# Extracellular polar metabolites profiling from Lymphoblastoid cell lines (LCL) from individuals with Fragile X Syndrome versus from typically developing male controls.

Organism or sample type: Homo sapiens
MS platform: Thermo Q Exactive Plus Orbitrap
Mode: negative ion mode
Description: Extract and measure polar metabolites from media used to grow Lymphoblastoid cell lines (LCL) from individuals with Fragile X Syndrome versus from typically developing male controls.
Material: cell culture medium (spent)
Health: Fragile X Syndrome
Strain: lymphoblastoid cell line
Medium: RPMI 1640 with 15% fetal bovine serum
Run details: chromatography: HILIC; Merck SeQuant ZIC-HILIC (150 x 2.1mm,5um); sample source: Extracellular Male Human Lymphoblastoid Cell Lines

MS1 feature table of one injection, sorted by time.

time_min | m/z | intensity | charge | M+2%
0.11 | 136.998 | 7.7e4 | - | -
0.11 | 201.905 | 4.0e4 | - | -
0.19 | 92.013 | 5.1e4 | - | -
0.21 | 136.998 | 8.8e4 | - | -
0.21 | 215.104 | 5.3e4 | - | -
0.21 | 145.059 | 4.1e4 | - | -
0.23 | 117.019 | 1.6e5 | - | -
0.23 | 120.032 | 4.0e4 | - | -
0.26 | 206.068 | 6.0e4 | - | -
0.26 | 164.057 | 5.0e4 | - | -
0.26 | 129.045 | 4.7e4 | - | -
0.26 | 234.099 | 4.4e4 | - | -
0.26 | 199.098 | 4.1e4 | - | -
0.26 | 176.093 | 4.0e4 | - | -
0.28 | 96.976 | 4.9e4 | - | -
0.36 | 106.043 | 9.0e4 | - | -
0.36 | 134.059 | 4.6e4 | - | -
0.36 | 163.050 | 4.5e4 | - | -
0.36 | 199.081 | 4.3e4 | - | -
0.40 | 127.014 | 4.9e4 | - | -
0.45 | 120.032 | 5.1e4 | - | -
0.45 | 199.098 | 4.3e4 | - | -
0.48 | 117.020 | 2.1e5 | - | -
0.48 | 109.003 | 9.9e4 | - | -
0.48 | 220.083 | 8.0e4 | - | -
0.48 | 189.089 | 7.8e4 | - | -
0.48 | 160.087 | 7.5e4 | - | -
0.48 | 164.057 | 7.4e4 | - | -
0.48 | 215.068 | 6.8e4 | - | -
0.48 | 137.054 | 6.7e4 | - | -
0.48 | 99.055 | 6.7e4 | - | -
0.48 | 85.003 | 6.4e4 | - | -
0.48 | 215.104 | 6.2e4 | - | -
0.48 | 175.025 | 5.9e4 | - | -
0.48 | 201.041 | 5.7e4 | - | -
0.48 | 221.068 | 5.3e4 | - | -
0.48 | 176.065 | 5.2e4 | - | -
0.48 | 109.051 | 5.2e4 | - | -
0.48 | 190.081 | 5.2e4 | - | -
0.48 | 192.041 | 5.0e4 | - | -
0.48 | 176.093 | 4.9e4 | - | -
0.48 | 126.066 | 4.8e4 | - | -
0.48 | 113.023 | 4.8e4 | - | -
0.48 | 245.115 | 4.7e4 | - | -
0.48 | 93.027 | 4.5e4 | - | -
0.48 | 186.041 | 4.4e4 | - | -
0.48 | 174.086 | 4.4e4 | - | -
0.48 | 156.894 | 4.3e4 | - | -
0.55 | 249.078 | 6.1e4 | - | -
0.55 | 179.988 | 4.6e4 | - | -
0.57 | 160.892 | 4.0e4 | - | -
0.60 | 136.998 | 7.6e4 | - | -
0.60 | 159.893 | 4.5e4 | - | -
0.62 | 102.055 | 4.9e4 | - | -
0.62 | 83.032 | 4.1e4 | - | -
0.65 | 106.036 | 7.9e4 | - | -
0.65 | 127.014 | 4.9e4 | - | -
0.67 | 164.115 | 4.8e4 | - | -
0.70 | 170.071 | 5.7e4 | - | -
0.70 | 71.012 | 4.3e4 | - | -
0.72 | 76.003 | 2.8e5 | - | -
0.72 | 168.077 | 5.9e4 | - | -
0.72 | 99.055 | 4.4e4 | - | -
0.72 | 215.057 | 4.2e4 | - | -
0.72 | 186.041 | 4.1e4 | - | -
0.75 | 123.030 | 8.8e4 | - | -
0.75 | 106.043 | 8.6e4 | - | -
0.75 | 164.057 | 6.7e4 | - | -
0.75 | 215.104 | 6.0e4 | - | -
0.75 | 124.014 | 5.8e4 | - | -
0.75 | 190.081 | 5.3e4 | - | -
0.77 | 97.003 | 1.3e5 | - | -
0.77 | 115.014 | 1.1e5 | - | -
0.77 | 106.036 | 9.8e4 | - | -
0.77 | 84.019 | 9.7e4 | - | -
0.77 | 72.992 | 6.7e4 | - | -
0.77 | 92.013 | 5.6e4 | - | -
0.77 | 174.086 | 5.3e4 | - | -
0.77 | 176.065 | 4.9e4 | - | -
0.77 | 162.041 | 4.8e4 | - | -
0.77 | 206.068 | 4.7e4 | - | -
0.77 | 199.081 | 4.6e4 | - | -
0.77 | 110.071 | 4.6e4 | - | -
0.77 | 96.976 | 4.3e4 | - | -
0.77 | 160.087 | 4.3e4 | - | -
0.77 | 192.088 | 4.1e4 | - | -
0.82 | 216.052 | 4.1e4 | - | -
0.82 | 167.045 | 4.1e4 | - | -
0.82 | 165.030 | 4.1e4 | - | -
0.84 | 82.953 | 4.2e4 | - | -
0.84 | 160.892 | 4.1e4 | - | -
0.87 | 164.065 | 6.7e4 | - | -
0.87 | 123.038 | 4.6e4 | - | -
0.89 | 148.070 | 5.9e4 | - | -
0.89 | 179.093 | 4.3e4 | - | -
0.89 | 194.988 | 4.1e4 | - | -
0.92 | 195.067 | 5.7e4 | - | -
0.92 | 149.071 | 5.1e4 | - | -
0.92 | 92.994 | 4.8e4 | - | -
0.92 | 182.056 | 4.7e4 | - | -
